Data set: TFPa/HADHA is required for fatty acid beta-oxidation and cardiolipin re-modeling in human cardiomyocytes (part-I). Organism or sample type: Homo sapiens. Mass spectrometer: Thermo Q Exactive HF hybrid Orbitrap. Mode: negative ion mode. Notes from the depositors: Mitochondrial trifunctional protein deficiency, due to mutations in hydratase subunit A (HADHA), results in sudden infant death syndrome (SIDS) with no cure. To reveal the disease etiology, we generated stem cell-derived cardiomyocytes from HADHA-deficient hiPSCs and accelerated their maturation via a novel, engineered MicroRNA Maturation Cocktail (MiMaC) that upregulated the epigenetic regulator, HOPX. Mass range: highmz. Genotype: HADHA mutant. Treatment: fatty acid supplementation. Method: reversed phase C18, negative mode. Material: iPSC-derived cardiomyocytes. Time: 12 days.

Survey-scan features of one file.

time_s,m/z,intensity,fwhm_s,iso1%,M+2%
736,1214.204,1.8e4,6,113,-
736,1565.206,1.8e4,4,-,-
736,1521.172,9.8e4,19,-,-
736,1668.395,9.3e4,24,-,-
736,1487.228,9.0e4,27,-,-
736,1601.739,6.1e4,10,-,-
736,1231.986,5.5e4,20,-,-
736,1626.347,5.5e4,27,-,-
736,1320.052,5.3e4,14,-,-
736,1477.119,5.2e4,16,-,-
736,1296.033,4.4e4,6,-,-
736,1238.314,4.3e4,6,76,33
736,1265.328,4.2e4,5,104,-
736,1538.186,3.6e4,15,80,-
736,1284.082,3.4e4,11,92,73
736,1417.151,3.2e4,15,-,-
736,1642.358,2.8e4,14,-,-
736,1322.051,2.7e4,14,-,-
736,1278.994,2.5e4,4,-,-
736,1644.359,2.5e4,12,-,-
736,1382.002,2.2e4,15,-,-
736,1298.097,2.2e4,9,-,-
736,1616.760,2.2e4,6,-,-
736,1228.021,2.2e4,7,99,-
736,1337.389,2.1e4,5,90,-
736,1236.296,2.0e4,10,103,-
736,1603.745,1.8e4,7,-,-
736,1502.139,1.8e4,21,129,-
737,1264.324,4.2e4,5,-,-
737,1224.294,3.8e4,9,-,-
737,1336.385,2.1e4,5,-,-
737,1522.177,6.5e4,20,-,-
737,1252.327,2.6e4,7,77,-
737,1447.173,2.0e4,19,-,-
737,1238.038,6.0e4,15,-,-
737,1462.312,2.9e4,2,128,79
737,1280.002,2.6e4,10,-,-
737,1393.092,2.5e4,6,-,-
737,1600.171,1.7e4,4,-,-
738,1398.167,4.9e4,20,108,-
738,1571.318,3.4e4,24,-,-
738,1342.107,3.0e4,14,-,-
738,1562.203,2.5e4,8,-,-
738,1244.241,2.4e4,7,58,-
738,1628.350,2.0e4,12,-,-
738,1817.415,2.0e4,13,-,-
738,1485.098,1.9e4,3,-,-
738,1286.287,1.8e4,8,-,-
738,1520.171,1.1e5,20,-,-
738,1364.074,1.0e5,13,114,99
738,1229.981,8.9e4,18,96,-
738,1400.130,8.4e4,20,112,89
738,1389.050,8.3e4,19,72,-
738,1666.391,7.5e4,28,141,-
738,1239.038,5.8e4,14,63,-
738,1479.130,5.6e4,19,68,-
738,1316.077,5.5e4,6,91,61
738,1669.395,5.4e4,28,52,-
738,1628.768,5.2e4,8,134,69
738,1642.785,5.1e4,8,126,85
738,1216.968,4.3e4,15,69,35
738,1488.227,4.2e4,22,-,-
738,1545.249,4.2e4,25,-,-
738,1320.974,4.2e4,16,74,-
738,1523.184,3.7e4,19,68,-
738,1306.372,3.7e4,3,-,-
738,1613.273,3.7e4,17,90,58
738,1302.059,3.5e4,18,-,-
738,1356.121,3.5e4,21,102,62
738,1281.365,3.3e4,5,48,-
738,1381.004,3.3e4,15,-,-
738,1504.216,3.2e4,12,-,-
738,1344.112,3.2e4,15,-,-
738,1684.409,3.1e4,18,147,-
738,1502.210,3.0e4,24,-,-
738,1267.348,3.0e4,5,33,-
738,1703.336,3.0e4,13,-,-
738,1547.211,2.9e4,7,-,-
738,1232.987,2.8e4,18,-,-
738,1614.752,2.6e4,8,120,-
738,1531.231,2.6e4,11,-,-
738,1209.265,2.6e4,5,-,-
738,1643.360,2.5e4,14,-,-
738,1460.156,2.5e4,12,109,107
738,1564.205,2.5e4,15,-,-
738,1353.126,2.3e4,6,74,-
738,1300.306,2.3e4,4,-,-
738,1270.265,2.3e4,5,-,-
738,1284.282,2.2e4,6,-,-
738,1746.373,2.0e4,17,-,-
738,1479.989,2.0e4,28,-,-
738,1744.367,2.0e4,7,-,-
738,1448.121,2.0e4,8,-,-
738,1212.217,2.0e4,5,85,-
738,1701.335,1.9e4,12,-,-
738,1240.244,1.8e4,4,108,-
738,1588.279,1.8e4,20,-,-
738,1581.134,1.8e4,15,77,-
738,1321.056,4.3e4,14,-,-
738,1378.431,2.3e4,4,84,-
738,1340.267,2.1e4,2,102,59
738,1506.170,2.0e4,15,66,-
738,1256.249,1.9e4,5,111,96
738,1423.050,1.9e4,7,-,-
738,1469.077,1.9e4,9,83,-
738,1572.321,2.5e4,15,52,-
738,1535.298,1.8e4,4,-,-
738,1278.343,1.8e4,5,105,-
738,1339.056,2.0e4,3,70,-
739,1512.348,8.8e4,2,50,-
739,1280.360,4.0e4,5,-,-
739,1307.376,4.0e4,3,105,-
739,1556.309,4.0e4,7,-,-
739,1368.068,3.9e4,13,42,-
739,1299.297,1.9e4,5,-,-
739,1285.281,1.8e4,8,-,-
739,1544.194,1.8e4,2,-,-
739,1321.395,2.0e4,5,-,-
740,1208.263,2.3e4,8,-,-
740,1294.375,2.8e4,7,88,-
740,1320.390,1.8e4,5,-,-
741,1576.419,1.4e5,1,143,84
741,1562.403,6.3e4,2,118,78
741,1670.816,5.2e4,8,110,72
741,1684.831,5.2e4,6,111,81
741,1624.344,5.2e4,26,127,-
741,1322.407,3.7e4,5,98,34
741,1627.348,3.4e4,19,-,-
741,1702.336,3.2e4,18,-,-
741,1348.420,3.1e4,4,108,-
741,1612.272,3.1e4,13,-,-
741,1365.459,3.0e4,5,-,-
741,1214.236,2.8e4,4,-,-
741,1309.394,2.7e4,8,-,-
741,1336.423,2.6e4,4,79,-
741,1570.316,2.6e4,23,-,-
741,1727.355,2.5e4,12,-,-
741,1656.801,2.4e4,8,163,82
741,1298.297,2.2e4,8,-,-
741,1250.308,2.2e4,8,112,-
741,1546.200,2.1e4,1,-,-
741,1283.299,2.1e4,2,-,-
741,1704.337,2.1e4,14,-,-
741,1420.478,2.1e4,4,86,81
741,1463.530,1.9e4,4,113,90
741,1340.348,1.9e4,6,-,-
741,1326.326,1.8e4,9,94,-
741,1368.294,1.8e4,2,84,-
741,1982.665,2.0e4,21,-,-
741,1489.204,1.9e4,11,-,-
742,1215.237,3.1e4,4,-,-
742,1547.235,2.1e4,5,-,-
742,1206.209,3.3e4,4,83,32
742,1282.291,1.8e4,4,-,-
743,1228.251,5.3e4,4,99,-
743,1242.266,4.9e4,4,-,-
743,1390.468,3.1e4,4,96,86
743,1364.454,2.9e4,5,-,-
743,1867.570,2.9e4,15,-,-
743,1201.222,2.2e4,6,-,-
743,1328.333,1.9e4,5,-,-
743,1341.347,1.8e4,5,-,-
743,1325.344,1.8e4,5,-,-
743,1646.488,2.1e4,2,-,-
743,1382.391,1.9e4,5,-,-
743,1644.483,3.1e4,2,122,-
743,1378.469,2.2e4,5,-,-
743,1220.225,2.8e4,4,-,-
743,1292.357,1.8e4,8,-,-
744,1257.285,4.1e4,4,-,-
744,1324.338,1.8e4,4,-,-
744,1368.377,1.8e4,4,89,-
744,1270.298,6.0e4,4,113,-
744,1243.269,4.7e4,5,-,-
744,1202.228,3.7e4,4,81,78
744,1432.516,2.7e4,3,119,95
744,1848.556,2.6e4,21,130,-
744,1221.227,2.3e4,4,-,-
744,1234.241,2.3e4,4,93,-
744,1254.310,2.2e4,3,87,-
744,1589.283,2.2e4,9,118,86
744,1293.359,2.0e4,4,-,-
744,1379.476,1.9e4,3,-,-
744,1698.848,1.9e4,7,-,-
744,1268.328,1.9e4,3,88,-
744,1866.569,1.9e4,15,-,-
744,1352.126,1.8e4,11,-,-
744,1284.313,5.1e4,4,-,-
744,1216.245,4.9e4,4,73,59
744,1256.282,4.2e4,3,-,-
744,1248.255,3.6e4,3,75,31
744,1230.257,3.3e4,7,-,-
744,1406.502,2.9e4,4,95,38
744,1868.572,2.5e4,17,-,-
744,1393.488,2.4e4,6,42,-
744,1687.415,2.3e4,19,-,-
744,1547.213,2.3e4,2,91,-
744,1981.663,2.0e4,24,-,-
744,1721.373,2.0e4,9,-,-
744,1383.395,1.9e4,4,103,-
